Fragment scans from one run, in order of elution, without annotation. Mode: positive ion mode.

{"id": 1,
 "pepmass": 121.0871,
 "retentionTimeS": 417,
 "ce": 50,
 "peak_list": [[55.6225, 3], [74.0785, 100], [86.9005, 3], [94.6195, 4], [121.0873, 35]]}

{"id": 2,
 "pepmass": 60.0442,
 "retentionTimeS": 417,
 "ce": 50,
 "peak_list": [[42.0338, 2], [43.0178, 35], [44.6235, 1], [60.0443, 100]]}

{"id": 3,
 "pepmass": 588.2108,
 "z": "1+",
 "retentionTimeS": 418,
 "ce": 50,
 "peak_list": [[65.1796, 82], [70.8089, 96], [76.1857, 86], [78.6296, 93], [244.7321, 92], [404.7774, 100]]}

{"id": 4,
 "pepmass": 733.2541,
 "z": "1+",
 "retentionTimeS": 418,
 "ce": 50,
 "peak_list": [[206.0306, 73], [303.2585, 80], [498.1501, 94], [616.1807, 100]]}

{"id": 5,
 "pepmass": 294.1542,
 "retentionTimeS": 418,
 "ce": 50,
 "peak_list": [[87.6441, 99], [91.2137, 100]]}

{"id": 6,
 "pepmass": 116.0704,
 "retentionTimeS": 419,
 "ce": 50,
 "peak_list": [[70.0651, 100], [116.0705, 32]]}

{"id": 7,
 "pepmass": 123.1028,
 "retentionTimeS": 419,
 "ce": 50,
 "peak_list": [[59.0676, 14], [76.0941, 100], [80.0495, 3], [123.1028, 4]]}

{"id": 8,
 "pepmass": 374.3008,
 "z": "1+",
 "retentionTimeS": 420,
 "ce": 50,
 "peak_list": [[56.3779, 82], [94.2005, 100], [98.2353, 71], [121.3452, 73], [152.4747, 88], [312.0330, 91]]}

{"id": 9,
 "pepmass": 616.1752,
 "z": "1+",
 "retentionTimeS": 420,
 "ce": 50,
 "peak_list": [[164.9154, 2], [207.9268, 3], [434.8257, 3], [482.1193, 7], [482.5353, 3], [483.1247, 17], [497.1413, 44], [498.1493, 62], [557.1630, 69], [557.2747, 4], [616.1746, 100]]}

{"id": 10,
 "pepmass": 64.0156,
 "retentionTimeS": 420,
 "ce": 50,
 "peak_list": [[40.0100, 72], [40.6094, 87], [40.9830, 64], [42.0653, 77], [42.3283, 77], [42.4639, 87], [44.5124, 87], [44.5559, 86], [44.8396, 76], [44.9585, 75], [45.3832, 77], [47.0353, 66], [48.1338, 100], [49.7107, 82], [52.0457, 70], [53.0840, 67], [53.6995, 86], [53.8321, 89], [57.0477, 73], [57.2811, 80], [57.8375, 89], [58.9172, 77], [61.2649, 76], [61.2894, 78], [61.8855, 81], [62.1626, 79]]}

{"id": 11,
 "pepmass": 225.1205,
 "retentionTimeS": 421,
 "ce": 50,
 "peak_list": [[55.0911, 86], [67.8283, 79], [82.6749, 100], [87.5998, 93], [133.7345, 90], [143.4754, 89]]}

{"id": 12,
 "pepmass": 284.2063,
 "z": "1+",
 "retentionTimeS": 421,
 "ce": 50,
 "peak_list": [[53.6361, 80], [82.3601, 90], [122.0082, 86], [122.1175, 84], [151.4346, 84], [211.0972, 100]]}

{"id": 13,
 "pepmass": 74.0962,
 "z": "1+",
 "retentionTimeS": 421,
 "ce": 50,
 "peak_list": [[46.0651, 11], [74.0964, 100]]}

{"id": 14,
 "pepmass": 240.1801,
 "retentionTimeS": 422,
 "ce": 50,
 "peak_list": [[58.0652, 100], [60.1757, 48], [86.0147, 58], [116.3316, 43], [156.5379, 52], [201.8120, 50], [233.6382, 49]]}

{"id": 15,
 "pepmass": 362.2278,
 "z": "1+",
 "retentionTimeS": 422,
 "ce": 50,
 "peak_list": [[51.0198, 80], [52.9110, 72], [52.9631, 81], [52.9979, 88], [53.9665, 71], [58.9332, 74], [76.8918, 92], [112.1114, 76], [114.0142, 79], [117.9721, 82], [118.0196, 84], [119.0013, 82], [149.0653, 71], [160.1442, 91], [182.1621, 75], [188.0155, 87], [201.0598, 75], [214.0840, 100], [226.7973, 80], [231.1912, 83], [232.2645, 87], [233.1646, 86], [239.2660, 83], [242.7257, 80], [256.1155, 81], [291.8813, 72], [318.9679, 76], [346.3297, 76]]}

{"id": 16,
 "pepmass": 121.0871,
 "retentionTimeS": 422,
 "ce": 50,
 "peak_list": [[74.0784, 100], [121.0872, 31]]}

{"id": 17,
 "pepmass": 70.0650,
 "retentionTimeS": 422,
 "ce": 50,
 "peak_list": [[42.0335, 1], [70.0650, 100]]}

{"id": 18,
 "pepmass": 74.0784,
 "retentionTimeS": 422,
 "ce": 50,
 "peak_list": [[46.0650, 100], [57.0699, 5]]}

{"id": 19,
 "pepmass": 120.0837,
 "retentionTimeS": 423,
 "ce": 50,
 "peak_list": [[72.0807, 7], [73.0751, 100], [74.0784, 90], [120.0835, 43]]}

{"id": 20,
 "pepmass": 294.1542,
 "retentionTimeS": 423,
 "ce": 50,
 "peak_list": [[52.9898, 86], [60.3205, 94], [89.3957, 84], [94.7245, 96], [95.0663, 86], [104.1590, 90], [135.4578, 100]]}

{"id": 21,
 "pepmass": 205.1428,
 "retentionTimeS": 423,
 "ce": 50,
 "peak_list": [[100.0759, 100], [101.0789, 67], [102.0814, 60], [162.8346, 39]]}

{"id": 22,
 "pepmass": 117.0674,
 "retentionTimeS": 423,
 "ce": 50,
 "peak_list": [[70.0650, 26], [71.0683, 100]]}

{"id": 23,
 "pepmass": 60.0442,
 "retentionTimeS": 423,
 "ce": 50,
 "peak_list": [[42.0337, 2], [43.0178, 34], [51.5398, 1], [60.0443, 100]]}

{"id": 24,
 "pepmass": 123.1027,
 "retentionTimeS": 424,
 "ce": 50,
 "peak_list": [[59.0677, 13], [74.0787, 15], [76.0941, 100], [80.0496, 11], [123.1021, 5]]}

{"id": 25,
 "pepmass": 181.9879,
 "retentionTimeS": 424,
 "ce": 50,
 "peak_list": [[63.0847, 51], [110.0580, 50], [139.1231, 100]]}

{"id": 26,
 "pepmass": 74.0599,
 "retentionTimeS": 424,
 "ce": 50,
 "peak_list": [[46.0650, 100]]}

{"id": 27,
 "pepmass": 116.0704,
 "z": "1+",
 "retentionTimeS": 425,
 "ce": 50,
 "peak_list": [[70.0650, 100], [116.0704, 38]]}

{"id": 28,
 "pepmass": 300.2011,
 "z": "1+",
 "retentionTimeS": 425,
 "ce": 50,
 "peak_list": [[52.4732, 60], [60.5392, 71], [63.3482, 86], [89.0600, 100], [109.9865, 69], [195.4193, 63], [258.4916, 67]]}

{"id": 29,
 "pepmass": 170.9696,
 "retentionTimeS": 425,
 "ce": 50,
 "peak_list": [[46.0650, 58], [55.0542, 41], [72.0445, 100], [83.0862, 28], [89.0707, 49], [91.0592, 28]]}

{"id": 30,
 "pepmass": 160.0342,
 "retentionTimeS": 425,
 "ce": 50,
 "peak_list": [[44.0493, 12], [58.0650, 23], [72.0805, 10], [88.0756, 100], [160.0340, 17]]}

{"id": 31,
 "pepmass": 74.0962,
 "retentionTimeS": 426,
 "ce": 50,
 "peak_list": [[46.0650, 10], [74.0963, 100]]}

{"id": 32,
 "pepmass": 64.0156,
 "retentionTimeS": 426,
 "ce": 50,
 "peak_list": [[40.0182, 73], [40.3241, 77], [41.1018, 76], [42.9313, 82], [44.2548, 90], [45.6998, 82], [47.2416, 77], [48.1057, 76], [50.4204, 80], [51.1143, 100], [52.0025, 96], [52.1136, 100], [53.5739, 87], [53.6288, 77], [55.4200, 80], [55.9979, 77], [56.7144, 86], [58.5249, 80], [61.4629, 94], [62.3083, 78]]}

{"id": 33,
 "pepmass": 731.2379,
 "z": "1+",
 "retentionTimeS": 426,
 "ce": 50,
 "peak_list": [[146.9925, 9], [191.9254, 8], [402.9345, 8], [475.2638, 10], [483.1215, 10], [497.1438, 26], [498.1475, 55], [557.1621, 60], [616.1772, 100]]}

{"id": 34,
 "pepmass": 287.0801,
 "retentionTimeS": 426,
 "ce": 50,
 "peak_list": [[70.0651, 86], [177.0677, 100], [180.0806, 53]]}

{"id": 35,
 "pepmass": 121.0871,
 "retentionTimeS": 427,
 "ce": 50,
 "peak_list": [[74.0784, 100], [121.0872, 36]]}

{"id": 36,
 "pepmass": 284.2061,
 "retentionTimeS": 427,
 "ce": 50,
 "peak_list": [[60.4370, 87], [71.5551, 79], [74.1191, 85], [87.0053, 100], [105.6077, 80], [125.2506, 85], [133.1455, 100], [145.2075, 77], [152.3242, 98], [157.5892, 94]]}

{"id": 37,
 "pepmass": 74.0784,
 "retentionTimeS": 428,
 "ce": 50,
 "peak_list": [[46.0651, 55], [56.0493, 2], [74.0785, 100]]}

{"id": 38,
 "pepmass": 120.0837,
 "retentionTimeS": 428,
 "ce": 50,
 "peak_list": [[73.0751, 100], [74.0785, 89], [103.0543, 3], [120.0838, 48]]}

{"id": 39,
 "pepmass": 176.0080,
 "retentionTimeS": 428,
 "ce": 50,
 "peak_list": [[41.4943, 42], [52.7637, 40], [54.2833, 47], [60.0806, 100]]}

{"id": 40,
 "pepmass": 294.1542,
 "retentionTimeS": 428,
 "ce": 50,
 "peak_list": [[86.0647, 77], [87.5017, 83], [230.1395, 100], [279.0682, 76], [289.3847, 73]]}

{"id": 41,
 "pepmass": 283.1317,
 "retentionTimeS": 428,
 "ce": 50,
 "peak_list": [[58.5847, 31], [77.8223, 34], [89.0597, 34], [94.3219, 34], [104.4514, 29], [126.5370, 35], [129.9858, 29], [134.6472, 30], [140.2217, 32], [168.0692, 100]]}

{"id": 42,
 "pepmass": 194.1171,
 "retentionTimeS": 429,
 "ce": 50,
 "peak_list": [[58.0651, 32], [90.0404, 10], [107.0493, 21], [135.0440, 100], [194.1174, 80]]}

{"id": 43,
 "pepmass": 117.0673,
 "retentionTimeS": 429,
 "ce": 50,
 "peak_list": [[70.0650, 28], [71.0683, 100]]}

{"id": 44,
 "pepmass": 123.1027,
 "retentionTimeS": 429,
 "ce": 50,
 "peak_list": [[43.0462, 7], [59.0675, 15], [74.0784, 51], [76.0940, 100], [80.0494, 38]]}

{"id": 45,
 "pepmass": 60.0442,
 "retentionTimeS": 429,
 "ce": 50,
 "peak_list": [[42.0337, 3], [43.0178, 35], [60.0443, 100]]}

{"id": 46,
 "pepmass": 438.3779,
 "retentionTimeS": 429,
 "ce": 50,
 "peak_list": [[133.0853, 99], [255.1634, 100], [380.4002, 97], [431.9366, 84]]}

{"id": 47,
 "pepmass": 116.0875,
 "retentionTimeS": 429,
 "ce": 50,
 "peak_list": [[70.0650, 100]]}

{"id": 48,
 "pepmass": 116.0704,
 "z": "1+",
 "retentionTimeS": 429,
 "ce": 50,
 "peak_list": [[70.0650, 100], [116.0704, 36]]}

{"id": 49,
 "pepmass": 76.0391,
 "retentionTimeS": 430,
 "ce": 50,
 "peak_list": [[59.0676, 90], [76.0392, 100]]}

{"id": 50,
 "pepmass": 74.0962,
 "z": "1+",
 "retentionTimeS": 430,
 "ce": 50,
 "peak_list": [[46.0650, 10], [74.0963, 100]]}

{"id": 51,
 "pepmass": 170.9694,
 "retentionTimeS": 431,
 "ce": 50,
 "peak_list": [[46.0651, 100], [55.0541, 37], [72.0446, 70], [89.0707, 50]]}

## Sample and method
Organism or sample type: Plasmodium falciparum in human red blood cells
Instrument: Thermo Orbitrap Exploris 240
Dose: 41 µM
Material: red blood cells
Strain: PfD7-GFP
Health: infected
Time: 8 h
This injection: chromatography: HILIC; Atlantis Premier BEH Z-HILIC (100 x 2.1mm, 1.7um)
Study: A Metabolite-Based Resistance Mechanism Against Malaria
